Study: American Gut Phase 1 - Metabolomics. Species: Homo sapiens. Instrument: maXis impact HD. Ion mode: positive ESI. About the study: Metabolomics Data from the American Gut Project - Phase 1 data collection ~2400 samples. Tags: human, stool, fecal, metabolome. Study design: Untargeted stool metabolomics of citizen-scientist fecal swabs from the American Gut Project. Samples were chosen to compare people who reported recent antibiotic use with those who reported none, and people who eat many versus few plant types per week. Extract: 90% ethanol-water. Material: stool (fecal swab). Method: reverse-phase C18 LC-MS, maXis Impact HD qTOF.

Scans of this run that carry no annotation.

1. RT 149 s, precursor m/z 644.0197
#mz|INTENSITY
641.002|1.000
641.516|0.441
622.004|0.292
567.035|0.247
304.298|0.240
599.154|0.227
361.939|0.221
504.872|0.221
641.296|0.221
560.738|0.214
602.029|0.208
325.076|0.201
601.957|0.201
369.876|0.188
609.869|0.188
622.050|0.188
407.165|0.182
559.877|0.182
317.993|0.175
431.029|0.175
463.172|0.175
559.129|0.175

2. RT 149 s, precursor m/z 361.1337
#mz|INTENSITY
361.134|1.000
241.994|0.324
204.063|0.315
278.878|0.297
107.069|0.288
160.072|0.270
328.846|0.270
229.889|0.261
259.060|0.261
229.148|0.252
231.930|0.252
287.061|0.252
210.919|0.243
254.796|0.243
266.942|0.243
155.974|0.234
359.151|0.234
342.399|0.225
242.849|0.216
212.945|0.207
251.144|0.207
321.162|0.207

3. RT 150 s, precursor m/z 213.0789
#mz|INTENSITY
213.077|1.000
160.043|0.207
138.034|0.191
205.016|0.175
147.039|0.163
116.963|0.089
126.971|0.089
146.039|0.080
137.036|0.076
191.060|0.076
139.037|0.070
195.130|0.068
84.947|0.066
138.111|0.064
89.060|0.060
176.985|0.060
183.065|0.054
178.995|0.052
136.101|0.050
149.949|0.044
188.040|0.044
196.996|0.042

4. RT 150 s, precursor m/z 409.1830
#mz|INTENSITY
409.184|1.000
407.189|0.502
349.184|0.046
350.186|0.030
360.976|0.016
383.992|0.016
378.994|0.010
233.063|0.009
353.960|0.008
212.758|0.008
219.070|0.008
365.160|0.008
349.095|0.007
324.951|0.007
343.141|0.007
348.384|0.007
361.974|0.007
116.024|0.007
156.073|0.007
251.078|0.007
386.131|0.007
386.455|0.007

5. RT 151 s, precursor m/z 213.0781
#mz|INTENSITY
213.078|1.000
138.032|0.242
191.063|0.183
147.037|0.182
160.046|0.142
160.991|0.135
205.018|0.113
182.059|0.092
148.039|0.086
125.986|0.068
161.066|0.067
179.000|0.065
161.099|0.060
132.962|0.057
204.073|0.055
206.017|0.051
128.940|0.046
125.023|0.043
116.962|0.040
202.998|0.040
161.042|0.038
162.000|0.037

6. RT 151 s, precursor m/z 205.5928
#mz|INTENSITY
183.078|1.000
161.066|0.678
163.028|0.309
145.019|0.223
139.052|0.193
189.046|0.125
117.039|0.082
126.045|0.079
181.038|0.061
162.064|0.044

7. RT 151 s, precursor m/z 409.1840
#mz|INTENSITY
407.189|1.000
409.185|0.134
349.184|0.109
350.189|0.020

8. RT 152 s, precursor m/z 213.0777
#mz|INTENSITY
213.078|1.000
161.064|0.450
147.039|0.258
138.033|0.242
205.016|0.194
139.051|0.167
183.079|0.149
191.068|0.137
126.045|0.100
178.998|0.081
204.075|0.072
125.988|0.067
148.055|0.065
182.062|0.064
174.076|0.060
89.058|0.059
143.997|0.057
159.047|0.054
189.044|0.050
146.037|0.044
160.048|0.042
145.016|0.041

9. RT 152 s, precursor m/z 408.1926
#mz|INTENSITY
408.193|1.000
349.184|0.579
350.187|0.093

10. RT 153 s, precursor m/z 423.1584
#mz|INTENSITY
421.168|1.000
423.159|0.750
363.163|0.184
364.163|0.026
145.018|0.022
321.121|0.022
277.093|0.021
189.045|0.019
251.079|0.017
365.159|0.017
305.164|0.017
207.051|0.015
271.034|0.014
156.019|0.013
291.114|0.013
163.030|0.013
381.121|0.012
177.042|0.011

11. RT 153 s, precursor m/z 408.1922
#mz|INTENSITY
408.193|1.000
349.183|0.562
350.186|0.103

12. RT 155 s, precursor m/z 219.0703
#mz|INTENSITY
219.071|1.000
190.069|0.204
146.043|0.145
126.043|0.126
168.055|0.117
139.052|0.104
181.062|0.073
120.022|0.046
161.065|0.046
130.048|0.036
196.960|0.036
127.016|0.035
156.971|0.033
159.043|0.032
183.060|0.032
117.046|0.031
82.980|0.030
136.050|0.029
191.070|0.029
140.052|0.028
140.030|0.027
190.043|0.026

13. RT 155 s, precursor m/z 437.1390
#mz|INTENSITY
437.135|1.000
379.130|0.188
435.221|0.118
189.048|0.102
277.097|0.058
291.112|0.040
207.053|0.036
251.052|0.032
247.083|0.032
263.065|0.030
329.258|0.028
335.098|0.028
404.027|0.028
427.985|0.028
250.850|0.026
320.072|0.025
366.654|0.025
177.042|0.024
300.010|0.024
200.070|0.024
435.293|0.024
221.071|0.023

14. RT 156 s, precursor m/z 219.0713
#mz|INTENSITY
219.070|1.000
181.059|0.106
126.037|0.094
174.107|0.094
153.989|0.080
190.055|0.078
168.052|0.069
167.053|0.067
203.059|0.067
213.950|0.067
153.950|0.065
161.064|0.065
131.002|0.061
145.013|0.061
146.032|0.059
196.917|0.059
163.029|0.055
197.964|0.053
131.978|0.049
137.094|0.045
194.945|0.045
196.967|0.045

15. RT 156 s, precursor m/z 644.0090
#mz|INTENSITY
644.014|1.000
641.238|0.188
481.262|0.161
641.007|0.156
541.991|0.117
483.262|0.115
431.424|0.110
482.257|0.097
589.208|0.090
602.012|0.090
289.937|0.085
498.951|0.083
517.999|0.080
413.966|0.078
330.928|0.076
425.049|0.071
505.710|0.067
520.980|0.067
227.925|0.064
472.951|0.064
520.912|0.062
345.364|0.060

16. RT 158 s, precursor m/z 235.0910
#mz|INTENSITY
235.092|1.000
147.038|0.301
182.059|0.177
160.047|0.170
138.033|0.154
205.017|0.145
179.001|0.110
213.080|0.107
204.073|0.054
139.032|0.039
177.006|0.033
168.055|0.032
176.985|0.032
116.961|0.031
205.087|0.031
160.988|0.026
159.048|0.024
89.057|0.022
135.030|0.022
160.973|0.020
177.059|0.019
148.040|0.017

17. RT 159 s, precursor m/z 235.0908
#mz|INTENSITY
235.091|1.000
161.066|0.256
147.037|0.252
205.018|0.188
205.092|0.161
182.058|0.159
138.034|0.154
139.053|0.148
183.076|0.122
179.000|0.097
160.047|0.072
203.084|0.062
204.072|0.056
212.086|0.055
148.040|0.049
163.031|0.046
231.031|0.040
189.040|0.037
207.051|0.036
213.082|0.035
89.060|0.033
139.033|0.033

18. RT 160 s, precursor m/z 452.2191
#mz|INTENSITY
452.219|1.000
393.210|0.555
394.214|0.093

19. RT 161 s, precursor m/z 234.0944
#mz|INTENSITY
234.093|1.000
161.064|0.261
205.091|0.237
183.079|0.151
139.051|0.118
145.016|0.077
146.043|0.071
207.054|0.052
212.085|0.046
174.073|0.043
163.030|0.042
155.047|0.040
213.077|0.035
189.041|0.032
119.002|0.030
196.089|0.028
177.048|0.025
190.068|0.025
117.043|0.024
150.079|0.024
115.009|0.021
168.057|0.021

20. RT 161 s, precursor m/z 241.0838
#mz|INTENSITY
241.083|1.000
139.054|0.215
190.068|0.183
212.080|0.174
161.066|0.170
146.042|0.155
168.054|0.133
203.075|0.120
159.050|0.111
177.052|0.078
183.078|0.066
191.074|0.060
102.014|0.059
138.033|0.053
171.032|0.047
181.060|0.045
130.051|0.040
233.079|0.038
113.059|0.037
160.054|0.037
163.027|0.036
189.069|0.035

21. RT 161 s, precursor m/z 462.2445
#mz|INTENSITY
407.189|1.000
103.039|0.876
443.213|0.585
460.240|0.528
349.185|0.325
397.206|0.234
191.091|0.198
235.118|0.167
147.066|0.129
444.213|0.108
408.193|0.107
133.085|0.091
89.061|0.064
279.143|0.063
323.171|0.058
398.207|0.058
177.112|0.054
103.074|0.052
87.043|0.045
445.218|0.044
236.125|0.044
462.244|0.040

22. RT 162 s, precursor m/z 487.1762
#mz|INTENSITY
487.176|1.000
429.174|0.341
430.167|0.186
484.162|0.114
277.085|0.089
447.439|0.080
207.018|0.075
429.221|0.072
131.074|0.066
450.761|0.055
468.168|0.055
117.017|0.051
325.141|0.051
166.050|0.047
315.056|0.047
233.062|0.046
384.009|0.046
429.255|0.046
239.089|0.043
309.191|0.043
409.969|0.042
276.172|0.039

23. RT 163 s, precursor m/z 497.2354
#mz|INTENSITY
497.237|1.000
395.480|0.020
148.081|0.017
495.226|0.017
495.249|0.016
117.049|0.014
303.030|0.013
378.138|0.013
302.221|0.013
357.022|0.013
478.219|0.013
357.055|0.012
425.931|0.012
479.245|0.012
172.100|0.011
400.116|0.011
323.893|0.011
459.293|0.011
123.084|0.011
340.172|0.011
218.035|0.010
472.001|0.010

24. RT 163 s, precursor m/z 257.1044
#mz|INTENSITY
257.103|1.000
147.039|0.438
160.047|0.349
249.041|0.289
138.033|0.263
235.091|0.235
182.060|0.181
204.073|0.131
205.015|0.116
160.990|0.088
159.051|0.070
89.059|0.069
148.037|0.062
231.032|0.061
114.948|0.043
206.011|0.043
204.006|0.041
158.972|0.040
125.025|0.039
133.081|0.039
133.030|0.037
223.026|0.036

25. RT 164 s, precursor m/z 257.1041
#mz|INTENSITY
257.103|1.000
138.033|0.417
147.038|0.387
160.045|0.382
182.059|0.276
205.016|0.271
204.071|0.219
178.998|0.161
235.090|0.140
249.041|0.114
89.059|0.105
176.987|0.072
116.963|0.050
146.042|0.048
160.988|0.045
203.001|0.043
181.062|0.042
231.036|0.039
132.957|0.036
140.031|0.034
138.011|0.032
125.026|0.031

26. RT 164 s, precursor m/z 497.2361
#mz|INTENSITY
497.236|1.000
495.240|0.047
437.236|0.011
479.842|0.009
293.136|0.008
495.139|0.007
212.080|0.007
233.075|0.007
362.902|0.006
334.086|0.006
268.087|0.006
442.210|0.006
195.113|0.006
268.043|0.006
437.197|0.006
347.155|0.006
355.228|0.006
394.867|0.006
495.179|0.006
145.043|0.005
436.436|0.005

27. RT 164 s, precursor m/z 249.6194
#mz|INTENSITY
227.105|1.000
233.070|0.453
205.092|0.406
145.018|0.264
207.053|0.258
189.044|0.258
161.065|0.250
163.028|0.139
183.081|0.120
89.060|0.076
181.038|0.060
229.101|0.051
228.107|0.047
126.043|0.046
227.077|0.045
130.050|0.044
139.051|0.043

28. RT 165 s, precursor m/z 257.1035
#mz|INTENSITY
257.105|1.000
147.039|0.600
160.047|0.458
138.033|0.440
205.016|0.269
182.057|0.192
249.039|0.168
183.079|0.128
205.085|0.127
204.074|0.123
178.997|0.120
235.091|0.084
160.988|0.081
139.050|0.075
231.032|0.074
89.057|0.073
146.042|0.057
116.959|0.055
161.069|0.055
210.897|0.044
226.089|0.044
223.026|0.042

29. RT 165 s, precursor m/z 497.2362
#mz|INTENSITY
495.241|1.000
497.239|0.148
437.236|0.126
438.238|0.021

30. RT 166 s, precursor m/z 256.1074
#mz|INTENSITY
256.107|1.000
205.092|0.138
183.079|0.135
227.104|0.095
161.064|0.093
146.041|0.078
138.031|0.078
160.046|0.070
147.040|0.069
126.043|0.060
182.060|0.050
196.087|0.049
139.058|0.048
233.067|0.045
251.083|0.042
174.075|0.039
203.077|0.039
181.064|0.032
159.047|0.029
168.054|0.027
133.018|0.026
249.044|0.026
